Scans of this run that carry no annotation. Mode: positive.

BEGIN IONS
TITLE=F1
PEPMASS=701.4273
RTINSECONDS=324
211.130 14
239.168 16
315.107 100
333.118 11
345.143 5
357.189 12
409.291 86
410.301 15
503.248 19
504.240 8
531.274 8
555.349 31
556.354 7
605.701 5
END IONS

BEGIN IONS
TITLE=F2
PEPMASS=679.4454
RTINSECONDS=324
85.029 18
129.058 10
135.119 33
153.055 10
153.127 100
163.150 49
171.139 77
181.160 63
199.170 83
200.176 15
217.182 20
239.093 22
275.114 12
293.127 12
END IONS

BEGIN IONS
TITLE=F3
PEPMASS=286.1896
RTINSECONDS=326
84.081 13
130.062 11
146.065 15
147.070 26
175.064 47
176.072 25
186.055 100
187.051 22
188.074 34
201.080 12
202.087 27
215.110 13
216.102 12
284.329 17
END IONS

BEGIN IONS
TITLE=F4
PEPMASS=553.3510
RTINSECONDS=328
140.075 26
153.130 25
162.091 24
211.131 62
227.108 21
229.149 32
237.149 25
239.165 21
357.187 84
358.188 41
385.239 23
407.282 100
409.320 23
412.774 29
END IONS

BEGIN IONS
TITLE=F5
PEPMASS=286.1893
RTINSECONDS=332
117.059 14
120.092 11
133.059 20
146.064 33
174.055 24
175.067 100
176.079 13
186.060 99
187.061 11
188.076 32
200.070 12
202.085 16
214.083 12
217.228 16
END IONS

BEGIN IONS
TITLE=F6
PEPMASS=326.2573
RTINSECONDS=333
128.996 25
159.072 41
172.077 46
173.089 19
184.078 100
184.205 20
185.080 78
186.087 32
188.066 17
212.082 31
253.114 21
END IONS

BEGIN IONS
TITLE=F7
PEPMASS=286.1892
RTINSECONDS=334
133.118 11
146.059 18
147.066 20
172.076 15
174.072 12
175.063 55
176.079 13
184.076 19
186.056 100
187.060 20
202.081 13
203.120 12
244.169 13
284.335 15
END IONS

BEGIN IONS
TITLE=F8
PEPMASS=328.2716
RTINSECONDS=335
129.076 7
135.119 6
159.065 12
172.084 14
183.065 6
184.079 9
189.047 6
199.097 6
227.107 6
235.121 6
285.128 6
325.157 6
326.251 64
328.267 100
END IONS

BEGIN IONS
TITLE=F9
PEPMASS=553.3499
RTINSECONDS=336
187.067 13
205.032 10
211.132 100
213.142 12
221.106 17
241.101 10
299.148 12
357.188 48
358.195 53
385.211 21
388.235 14
407.274 98
408.266 11
409.293 46
END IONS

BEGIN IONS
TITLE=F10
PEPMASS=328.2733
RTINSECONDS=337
93.070 9
122.895 11
159.071 8
163.034 9
168.086 9
172.076 9
175.065 10
185.090 10
217.106 9
229.149 9
271.129 9
273.138 9
326.245 100
326.376 8
END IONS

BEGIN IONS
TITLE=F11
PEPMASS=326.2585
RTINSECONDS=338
123.086 21
159.068 52
168.078 29
173.081 18
179.082 22
184.072 100
185.086 58
186.096 20
186.221 27
190.091 17
203.029 20
206.028 23
256.135 30
259.081 17
END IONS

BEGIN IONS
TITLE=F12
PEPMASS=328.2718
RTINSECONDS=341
85.054 6
159.069 31
160.077 11
168.078 7
172.078 19
173.081 10
184.076 6
186.101 10
187.097 7
213.126 8
214.130 6
244.169 9
326.244 33
328.267 100
END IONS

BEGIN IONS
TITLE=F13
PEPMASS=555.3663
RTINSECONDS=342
187.158 15
194.084 11
195.080 15
211.132 49
239.173 15
244.139 14
327.171 10
357.188 63
358.183 37
385.224 23
386.238 17
409.291 100
410.295 50
463.163 14
END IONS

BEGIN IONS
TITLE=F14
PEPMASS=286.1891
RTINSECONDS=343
130.062 18
134.061 15
146.057 26
147.063 26
158.067 23
159.062 24
175.060 46
183.074 20
186.058 100
187.064 75
188.069 54
202.076 27
214.083 32
284.294 17
END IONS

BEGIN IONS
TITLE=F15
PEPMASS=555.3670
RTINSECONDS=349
135.118 8
169.048 13
187.058 7
211.130 59
239.162 22
263.045 10
357.190 84
358.188 17
359.184 8
385.221 21
387.242 7
391.292 10
409.295 100
410.296 30
END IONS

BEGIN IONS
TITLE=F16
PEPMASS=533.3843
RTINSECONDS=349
97.065 8
107.086 10
108.093 7
121.106 27
129.091 7
135.118 31
153.128 100
154.131 18
163.150 65
164.154 7
171.139 84
181.160 66
182.166 7
199.170 27
END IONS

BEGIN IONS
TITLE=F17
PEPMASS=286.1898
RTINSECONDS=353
133.049 13
146.059 63
160.076 18
174.054 26
175.065 100
186.057 93
187.062 16
188.072 37
189.081 15
200.075 18
202.085 18
215.091 12
226.090 19
227.126 21
END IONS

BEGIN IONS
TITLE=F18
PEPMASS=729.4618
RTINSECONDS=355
187.062 15
239.162 23
315.103 55
328.186 14
333.107 24
363.206 15
381.245 17
437.325 100
438.335 14
485.328 20
519.236 14
531.269 23
559.303 12
583.385 34
END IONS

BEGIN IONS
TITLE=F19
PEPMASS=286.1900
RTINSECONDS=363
130.069 33
146.063 26
153.059 29
158.059 35
160.077 28
172.079 27
175.064 74
176.078 39
186.059 100
187.079 29
188.072 72
189.080 56
201.071 63
204.092 30
END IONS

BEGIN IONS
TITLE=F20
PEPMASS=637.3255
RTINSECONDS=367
83.055 5
144.063 5
147.119 14
189.170 9
239.051 8
295.115 10
337.023 57
393.085 27
394.091 16
469.124 7
525.179 30
526.185 6
581.241 100
582.248 20
END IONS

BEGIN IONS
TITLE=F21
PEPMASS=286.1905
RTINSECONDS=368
146.065 15
147.063 11
171.107 12
173.013 16
175.062 100
186.056 84
188.066 16
189.080 26
200.063 6
201.080 7
216.102 9
244.169 10
284.181 10
284.331 9
END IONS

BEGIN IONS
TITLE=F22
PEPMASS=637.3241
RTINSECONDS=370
147.117 21
151.015 9
175.019 13
239.046 26
337.027 85
338.031 13
393.085 70
465.979 7
469.126 26
525.188 32
526.185 13
581.241 100
582.249 41
583.249 16
END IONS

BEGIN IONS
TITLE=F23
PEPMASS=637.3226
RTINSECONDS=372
147.119 22
148.121 8
163.026 9
227.041 7
239.047 24
243.075 8
337.027 59
393.089 59
394.095 13
469.115 10
525.182 34
581.247 100
582.257 32
637.314 9
END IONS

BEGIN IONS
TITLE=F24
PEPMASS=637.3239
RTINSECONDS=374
147.118 14
239.051 11
260.992 6
295.104 7
337.025 63
338.027 11
393.088 45
394.088 10
469.117 7
525.180 37
526.179 11
581.245 100
582.248 37
583.253 10
END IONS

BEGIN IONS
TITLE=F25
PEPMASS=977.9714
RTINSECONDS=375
116.074 6
313.346 7
314.215 6
339.294 5
340.220 5
340.395 16
342.271 8
343.262 6
585.263 5
648.909 6
659.294 100
660.293 43
661.303 11
689.015 8
END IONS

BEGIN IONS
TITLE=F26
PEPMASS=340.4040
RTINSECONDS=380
158.058 100
256.256 59
287.867 46
331.209 74
END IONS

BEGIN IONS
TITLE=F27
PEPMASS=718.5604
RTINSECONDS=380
107.088 6
111.122 5
219.213 5
237.216 6
239.236 11
265.253 8
282.281 10
283.278 7
339.298 6
575.497 10
576.566 5
577.520 100
578.511 18
579.523 7
END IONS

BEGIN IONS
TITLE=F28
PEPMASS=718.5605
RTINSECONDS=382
97.103 9
109.103 8
219.205 8
239.240 12
247.246 8
265.252 10
282.278 15
308.289 7
311.262 7
575.496 11
576.504 11
577.520 100
578.523 49
579.525 10
END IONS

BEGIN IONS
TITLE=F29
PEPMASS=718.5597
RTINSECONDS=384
81.075 7
95.085 8
109.103 9
155.005 10
239.237 32
265.260 22
282.275 21
308.294 12
339.288 16
575.507 22
577.521 100
578.524 43
579.539 24
714.683 8
END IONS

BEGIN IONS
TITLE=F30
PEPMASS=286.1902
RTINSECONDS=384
119.060 12
146.062 34
154.070 11
172.084 9
175.065 42
176.075 10
184.076 22
186.059 100
187.063 11
188.085 21
202.091 13
235.259 15
273.201 13
284.300 9
END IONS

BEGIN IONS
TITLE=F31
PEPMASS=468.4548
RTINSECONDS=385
85.072 11
102.090 13
195.071 9
311.299 70
312.304 21
328.333 10
329.315 11
367.814 12
368.350 100
369.384 10
412.395 8
424.276 10
425.266 10
466.311 8
END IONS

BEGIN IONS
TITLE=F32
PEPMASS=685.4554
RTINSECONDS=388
184.889 100
259.090 97
351.255 56
373.925 59
440.202 76
496.291 68
END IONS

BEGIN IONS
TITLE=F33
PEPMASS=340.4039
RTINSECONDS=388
148.038 73
172.083 93
199.070 83
214.091 73
255.237 67
300.173 100
322.345 83
END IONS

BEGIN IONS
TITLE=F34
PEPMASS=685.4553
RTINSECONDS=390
133.089 100
296.288 44
339.283 67
354.333 47
385.214 78
418.231 56
455.431 76
553.345 58
554.350 47
618.174 80
END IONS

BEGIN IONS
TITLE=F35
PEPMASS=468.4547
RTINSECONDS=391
84.081 5
102.098 7
187.036 7
310.308 5
311.300 36
312.292 12
316.117 5
328.328 19
353.806 5
368.354 100
369.360 18
378.414 5
452.430 7
466.048 5
END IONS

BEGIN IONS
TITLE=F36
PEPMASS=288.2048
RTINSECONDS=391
146.060 9
147.070 12
158.043 9
174.061 10
175.064 45
176.074 9
183.074 9
186.054 100
198.082 8
201.090 12
202.085 26
214.083 10
286.179 92
286.299 11
END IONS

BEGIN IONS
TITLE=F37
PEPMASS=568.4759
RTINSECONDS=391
81.075 7
102.096 18
165.099 9
239.126 8
247.256 10
284.293 18
285.305 7
286.191 13
311.296 34
312.287 7
328.325 8
329.319 8
368.355 100
369.363 28
END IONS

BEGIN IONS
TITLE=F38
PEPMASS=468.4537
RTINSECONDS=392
102.096 5
109.103 6
151.149 9
203.156 6
213.105 8
219.214 5
311.298 40
312.297 8
314.106 7
314.284 8
328.328 23
368.353 100
369.352 18
397.393 5
END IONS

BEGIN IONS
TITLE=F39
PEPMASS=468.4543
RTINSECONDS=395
85.065 16
102.091 17
106.049 9
123.121 10
172.117 14
270.195 8
307.171 8
311.293 32
312.303 22
328.324 23
349.264 8
368.351 100
369.349 16
370.355 8
END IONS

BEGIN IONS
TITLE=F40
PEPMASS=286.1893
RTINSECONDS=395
130.069 9
146.064 21
160.069 10
174.046 11
175.060 25
176.080 9
186.056 100
188.069 13
199.088 13
200.069 10
201.086 10
202.089 14
212.082 11
284.298 27
END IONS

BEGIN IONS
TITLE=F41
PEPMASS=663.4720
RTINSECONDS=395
297.232 11
383.140 15
384.138 17
418.139 10
439.196 39
440.218 16
459.220 8
495.271 100
496.269 32
551.323 51
552.330 28
553.341 9
595.205 11
607.397 24
END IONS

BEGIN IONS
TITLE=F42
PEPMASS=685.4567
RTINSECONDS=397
109.103 59
147.091 54
280.262 53
311.330 58
315.222 63
354.297 81
385.126 68
440.189 100
494.186 54
496.268 59
552.327 61
553.327 59
607.113 73
626.042 61
END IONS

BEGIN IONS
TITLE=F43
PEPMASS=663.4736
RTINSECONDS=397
289.015 10
327.071 16
383.139 49
399.174 10
439.199 35
440.205 13
495.264 100
496.267 43
497.274 12
551.327 90
552.331 54
607.389 35
608.398 11
640.026 17
END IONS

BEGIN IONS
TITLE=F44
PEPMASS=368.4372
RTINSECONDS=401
150.077 66
191.181 100
240.902 59
349.323 89
366.347 30
END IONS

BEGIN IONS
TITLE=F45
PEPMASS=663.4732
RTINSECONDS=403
251.043 5
327.074 13
383.143 37
439.206 31
440.212 10
441.209 5
449.074 5
495.266 100
496.267 25
551.330 71
552.332 21
553.340 6
607.394 18
608.393 6
END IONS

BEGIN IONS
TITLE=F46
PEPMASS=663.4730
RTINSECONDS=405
307.128 5
327.076 23
328.086 6
383.138 40
439.203 66
440.205 26
495.268 98
496.269 37
497.282 6
551.330 100
552.333 35
553.325 5
607.391 29
608.390 12
END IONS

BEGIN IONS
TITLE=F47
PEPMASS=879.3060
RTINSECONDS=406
172.123 22
187.123 6
213.141 7
217.107 27
270.024 8
286.040 12
288.040 8
305.297 6
471.107 100
472.105 27
473.103 65
474.105 12
475.103 8
566.404 8
END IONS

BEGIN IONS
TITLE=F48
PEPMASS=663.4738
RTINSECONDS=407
307.114 6
327.070 14
383.140 38
384.140 8
439.200 64
440.208 13
495.264 100
496.269 29
497.279 7
551.323 77
552.333 36
553.332 11
607.391 28
608.390 11
END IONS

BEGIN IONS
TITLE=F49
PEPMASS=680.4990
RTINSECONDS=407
307.114 10
327.080 12
383.142 10
439.211 31
495.266 100
496.268 26
497.268 11
551.329 90
552.333 26
607.391 78
608.407 20
609.401 19
663.466 23
664.455 36
END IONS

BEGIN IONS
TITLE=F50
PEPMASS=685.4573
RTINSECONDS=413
223.110 36
440.207 38
441.210 35
495.261 37
496.270 64
497.275 85
498.261 40
517.755 41
552.321 100
554.341 41
585.648 45
608.405 73
609.393 37
682.495 33
END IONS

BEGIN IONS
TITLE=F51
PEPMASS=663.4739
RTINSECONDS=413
307.106 5
327.080 9
383.139 27
384.146 5
439.200 55
440.208 14
495.266 100
496.269 25
497.271 4
551.329 76
552.332 22
553.330 4
607.391 24
608.394 10
END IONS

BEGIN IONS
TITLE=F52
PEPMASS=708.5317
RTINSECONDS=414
197.132 9
376.320 16
377.199 9
383.135 17
439.199 44
440.201 11
495.264 87
496.275 22
551.330 53
552.329 27
607.398 100
608.390 22
663.449 16
664.457 28
END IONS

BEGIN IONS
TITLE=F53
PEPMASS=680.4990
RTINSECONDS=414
327.071 11
383.144 31
384.145 9
439.207 85
440.208 28
495.268 93
496.271 22
551.330 98
552.337 39
553.328 9
607.391 100
608.399 29
663.451 25
672.368 11
END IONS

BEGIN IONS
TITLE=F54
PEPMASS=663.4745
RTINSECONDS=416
327.078 9
363.173 3
383.141 33
384.151 10
439.204 54
440.211 12
495.266 100
496.271 31
551.327 72
552.334 26
553.330 4
607.393 26
608.399 9
609.410 6
END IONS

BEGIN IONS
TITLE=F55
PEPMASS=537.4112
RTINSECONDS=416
161.013 23
288.181 36
323.101 27
345.130 31
369.205 100
437.438 42
467.355 28
493.167 23
535.445 17
END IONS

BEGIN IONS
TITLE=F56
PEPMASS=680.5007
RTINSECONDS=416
327.058 5
383.136 16
384.150 9
439.205 42
440.210 10
495.265 68
496.269 28
551.326 100
552.333 14
607.398 65
608.396 20
609.368 7
663.458 23
664.466 10
END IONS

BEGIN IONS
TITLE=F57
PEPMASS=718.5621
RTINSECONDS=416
95.085 12
107.096 10
109.103 19
207.035 13
239.242 21
282.281 15
283.268 11
439.185 10
481.295 13
575.500 33
577.524 100
578.512 27
579.531 13
607.374 18
END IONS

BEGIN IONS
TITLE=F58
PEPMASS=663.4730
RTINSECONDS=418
307.117 3
327.079 7
383.142 34
384.147 6
439.206 49
440.209 14
441.204 3
495.267 100
496.271 25
551.329 73
552.334 16
553.337 5
607.390 25
608.396 8
END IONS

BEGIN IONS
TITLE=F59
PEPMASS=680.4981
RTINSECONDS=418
327.070 16
383.141 30
439.204 54
440.215 15
495.266 100
496.264 39
551.325 79
552.338 23
553.328 24
607.399 100
608.398 50
643.306 11
663.466 38
664.470 11
END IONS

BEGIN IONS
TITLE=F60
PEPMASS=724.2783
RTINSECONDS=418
495.264 10
496.271 3
551.324 4
607.400 4
667.205 5
683.230 15
684.241 9
685.241 10
685.438 100
686.439 30
687.447 3
703.456 3
END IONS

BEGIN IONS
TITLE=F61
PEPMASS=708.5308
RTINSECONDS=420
374.431 11
383.147 18
439.200 30
440.217 33
495.265 78
496.276 25
497.260 9
551.325 53
552.333 22
607.391 100
608.384 41
663.449 52
664.449 22
687.509 9
END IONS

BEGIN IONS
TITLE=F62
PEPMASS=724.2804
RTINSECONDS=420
495.262 4
496.267 3
551.324 7
607.389 4
683.234 13
684.235 4
685.234 7
685.436 100
686.439 31
END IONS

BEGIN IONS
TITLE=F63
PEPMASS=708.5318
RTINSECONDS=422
376.296 7
376.840 6
383.136 18
439.204 24
440.207 11
495.268 100
496.273 20
497.258 5
551.328 40
552.334 15
607.389 41
608.398 17
663.440 16
664.456 17
END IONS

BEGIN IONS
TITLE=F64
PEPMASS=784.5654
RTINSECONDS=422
118.088 8
122.099 100
123.098 32
124.092 6
260.169 6
383.152 6
495.261 6
496.261 11
551.335 14
607.404 4
608.378 3
END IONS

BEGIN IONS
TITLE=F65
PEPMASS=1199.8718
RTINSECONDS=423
537.397 100
538.399 28
539.395 6
685.436 17
686.441 6
END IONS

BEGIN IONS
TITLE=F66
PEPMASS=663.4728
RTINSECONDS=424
251.055 4
327.080 9
383.143 28
384.145 8
439.205 50
440.206 15
495.268 100
496.272 26
497.274 4
551.330 72
552.337 25
607.391 21
608.396 12
609.402 4
END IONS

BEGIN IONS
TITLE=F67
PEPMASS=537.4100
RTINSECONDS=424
123.121 51
369.202 36
370.208 100
480.930 57
531.524 40
534.470 57
END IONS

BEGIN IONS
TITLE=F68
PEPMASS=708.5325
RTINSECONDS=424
383.145 27
439.207 39
440.214 12
495.271 82
496.266 28
497.269 12
551.328 59
552.335 30
553.345 7
607.396 100
608.396 28
609.398 8
663.451 44
664.463 17
END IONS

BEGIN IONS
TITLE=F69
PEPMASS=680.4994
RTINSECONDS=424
339.342 11
383.140 29
439.199 61
440.209 20
495.270 100
496.274 45
497.281 13
551.326 81
552.341 18
553.323 12
607.393 93
608.394 37
609.385 11
663.470 15
END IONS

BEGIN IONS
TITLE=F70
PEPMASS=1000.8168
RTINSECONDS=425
341.258 5
439.207 13
440.212 5
495.267 82
496.270 41
497.274 5
551.332 84
552.333 32
607.392 89
608.398 43
609.399 7
663.456 100
664.460 45
665.472 12
END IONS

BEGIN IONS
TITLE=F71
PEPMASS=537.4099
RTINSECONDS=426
144.018 17
240.151 23
273.200 27
312.962 18
313.290 21
369.212 100
534.515 23
535.483 18
END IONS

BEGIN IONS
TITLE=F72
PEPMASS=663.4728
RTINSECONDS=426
251.046 7
327.081 9
383.142 25
384.140 11
439.202 67
440.207 15
495.264 100
496.270 25
551.329 85
552.329 17
553.338 4
607.390 29
608.394 14
609.408 5
END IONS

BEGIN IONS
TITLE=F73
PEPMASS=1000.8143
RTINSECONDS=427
330.908 6
338.339 7
340.393 10
440.208 9
441.201 5
495.267 54
496.276 24
551.326 52
552.330 16
607.388 70
608.389 23
663.454 100
664.458 23
665.466 5
END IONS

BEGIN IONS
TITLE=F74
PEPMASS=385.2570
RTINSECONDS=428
102.012 19
118.971 6
160.996 67
161.997 8
231.101 5
273.122 100
274.123 19
275.119 22
END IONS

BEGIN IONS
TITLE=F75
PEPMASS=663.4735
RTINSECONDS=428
251.047 18
307.107 8
383.139 51
384.143 21
439.203 59
440.215 9
495.262 100
496.269 25
497.262 11
551.325 75
552.335 26
553.342 9
607.389 38
608.384 22
END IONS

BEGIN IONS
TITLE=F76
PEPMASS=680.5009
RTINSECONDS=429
327.065 12
365.175 8
383.144 31
439.200 66
440.215 11
462.351 9
495.269 100
496.264 17
551.327 79
552.338 28
568.088 10
607.393 68
608.394 34
663.458 17
END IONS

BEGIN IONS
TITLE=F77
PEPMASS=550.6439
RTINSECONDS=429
211.145 37
217.095 40
279.269 35
298.356 100
400.013 41
409.373 32
489.167 35
509.325 37
548.435 38
END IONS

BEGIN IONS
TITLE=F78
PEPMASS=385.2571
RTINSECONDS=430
102.013 33
160.996 54
161.998 5
162.993 8
231.098 5
273.121 100
274.122 14
275.118 10
END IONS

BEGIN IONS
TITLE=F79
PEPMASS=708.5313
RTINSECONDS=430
307.114 9
376.826 11
383.137 11
439.205 30
440.199 18
495.263 100
496.268 28
497.275 21
551.321 82
552.336 21
607.387 58
608.390 18
663.450 25
664.459 11
END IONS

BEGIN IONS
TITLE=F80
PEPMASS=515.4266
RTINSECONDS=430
133.029 6
143.013 5
143.085 4
169.094 3
179.076 4
229.090 6
260.168 5
289.201 4
441.352 5
471.303 5
483.334 4
501.009 5
512.502 5
513.409 100
END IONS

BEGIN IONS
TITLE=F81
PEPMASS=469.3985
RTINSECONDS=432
111.115 32
116.052 39
172.118 100
205.085 34
311.306 33
349.262 23
END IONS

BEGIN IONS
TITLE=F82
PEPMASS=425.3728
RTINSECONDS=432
111.082 29
221.048 18
276.920 30
277.291 25
422.371 22
423.197 23
423.335 100
END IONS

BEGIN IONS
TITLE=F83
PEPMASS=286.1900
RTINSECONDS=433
120.049 9
146.062 13
147.070 10
162.056 10
174.045 10
175.062 100
176.069 10
186.056 72
187.059 9
189.078 30
200.068 18
203.091 11
216.110 9
227.087 11
END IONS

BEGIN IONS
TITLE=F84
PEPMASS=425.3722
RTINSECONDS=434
145.106 6
236.050 6
242.290 6
316.218 6
347.229 7
369.342 5
391.317 6
393.286 6
407.289 15
408.292 7
423.325 100
END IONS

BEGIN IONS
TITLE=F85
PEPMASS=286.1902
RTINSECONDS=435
148.069 21
159.070 20
174.054 51
175.065 100
184.075 21
186.058 87
187.053 16
188.073 41
189.081 17
198.091 16
200.064 22
228.098 16
272.200 20
284.342 34
END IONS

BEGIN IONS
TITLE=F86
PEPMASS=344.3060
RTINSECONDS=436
202.118 9
230.147 14
231.164 10
244.172 15
272.190 8
273.211 7
274.223 8
298.112 7
314.249 10
328.266 100
329.265 34
330.279 16
342.244 20
342.377 11
END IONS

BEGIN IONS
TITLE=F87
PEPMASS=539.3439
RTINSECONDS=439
202.076 6
283.269 7
286.184 8
309.119 8
320.221 5
363.778 6
441.220 18
459.221 6
497.281 100
498.296 14
499.285 9
537.256 5
537.407 8
539.351 6
END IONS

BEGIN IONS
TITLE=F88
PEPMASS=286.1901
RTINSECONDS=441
146.060 23
147.078 13
172.076 18
175.064 54
176.074 13
184.081 26
186.062 100
188.071 39
198.100 15
200.100 14
258.179 19
272.200 25
284.203 27
284.340 30
END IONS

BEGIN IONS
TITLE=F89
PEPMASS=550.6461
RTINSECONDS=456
71.090 6
97.102 7
161.134 8
263.203 18
287.132 10
296.337 9
312.190 4
313.184 100
314.192 11
452.414 7
481.277 7
507.350 7
511.406 7
END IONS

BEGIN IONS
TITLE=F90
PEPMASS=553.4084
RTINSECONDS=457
263.197 6
313.182 100
314.187 13
315.180 7
550.628 15
551.618 8
END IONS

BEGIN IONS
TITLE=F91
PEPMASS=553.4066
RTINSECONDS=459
263.221 4
296.333 6
298.350 19
300.351 9
313.184 100
314.179 10
315.185 6
392.227 6
550.630 72
551.363 9
551.638 34
END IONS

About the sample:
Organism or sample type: Pseudomonas aeruginosa
Instrument: microTOF LC
Preparation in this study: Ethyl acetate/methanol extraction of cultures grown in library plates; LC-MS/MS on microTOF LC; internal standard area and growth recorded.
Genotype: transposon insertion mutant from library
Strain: PA14
Extract: ethyl acetate/methanol
Data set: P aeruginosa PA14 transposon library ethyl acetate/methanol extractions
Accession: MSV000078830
